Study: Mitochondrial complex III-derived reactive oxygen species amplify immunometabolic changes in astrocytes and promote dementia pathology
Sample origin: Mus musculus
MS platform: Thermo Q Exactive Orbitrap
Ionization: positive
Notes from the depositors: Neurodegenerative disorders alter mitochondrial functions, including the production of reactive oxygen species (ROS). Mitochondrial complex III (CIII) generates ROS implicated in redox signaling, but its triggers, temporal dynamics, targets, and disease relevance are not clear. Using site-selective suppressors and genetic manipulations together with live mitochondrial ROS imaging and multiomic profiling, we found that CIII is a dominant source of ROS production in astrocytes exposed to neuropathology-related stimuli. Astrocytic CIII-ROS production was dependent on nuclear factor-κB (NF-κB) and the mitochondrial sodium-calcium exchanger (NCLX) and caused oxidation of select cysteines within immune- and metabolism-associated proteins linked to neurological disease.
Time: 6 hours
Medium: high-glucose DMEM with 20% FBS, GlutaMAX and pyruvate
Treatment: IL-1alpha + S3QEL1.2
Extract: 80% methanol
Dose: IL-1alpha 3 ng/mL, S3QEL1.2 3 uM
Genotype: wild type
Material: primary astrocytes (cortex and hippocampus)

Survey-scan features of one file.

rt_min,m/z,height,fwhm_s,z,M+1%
10.85,162.076,2.0e6,11,1,7
10.85,175.119,2.0e6,6,-,-
10.85,114.066,2.0e6,5,-,-
10.85,132.102,1.2e6,17,-,-
10.85,147.112,9.7e5,6,-,-
10.85,148.060,8.6e5,11,-,-
10.85,126.055,7.9e5,36,-,-
10.85,116.070,7.5e5,7,-,-
10.85,152.056,4.3e5,4,-,-
10.87,90.055,2.2e6,10,-,-
10.87,131.053,1.9e6,13,-,-
10.87,117.066,1.8e6,6,1,5
10.87,305.134,4.8e5,5,-,-
10.87,342.139,4.8e5,7,-,-
10.89,76.039,1.6e7,5,1,2
10.89,88.039,2.8e6,8,1,4
10.89,107.053,2.5e6,10,-,-
10.89,104.070,1.9e6,13,-,-
10.89,89.107,7.7e5,5,-,-
10.93,238.045,4.9e6,13,1,6
10.93,431.118,9.4e5,8,1,9
10.93,260.027,8.2e5,13,-,-
10.93,453.101,5.7e5,10,-,-
10.93,150.076,4.8e5,13,-,-
10.95,156.077,2.6e7,16,1,7
10.95,212.095,7.2e6,19,1,7
10.95,331.110,2.5e6,8,1,11
10.95,169.058,1.3e6,7,-,-
10.95,365.105,9.3e5,7,1,16
10.95,150.014,7.1e5,8,-,-
10.95,110.071,6.7e5,16,-,-
10.95,272.079,5.4e5,10,1,8
10.95,106.053,4.9e5,10,-,-
10.95,108.054,4.7e5,10,-,-
10.95,347.084,4.3e5,7,1,11
10.97,399.144,1.9e7,8,1,15
10.97,176.103,1.3e7,8,1,6
10.97,159.076,4.3e6,8,1,6
10.97,83.060,4.2e6,19,-,-
10.97,198.085,2.2e6,7,1,6
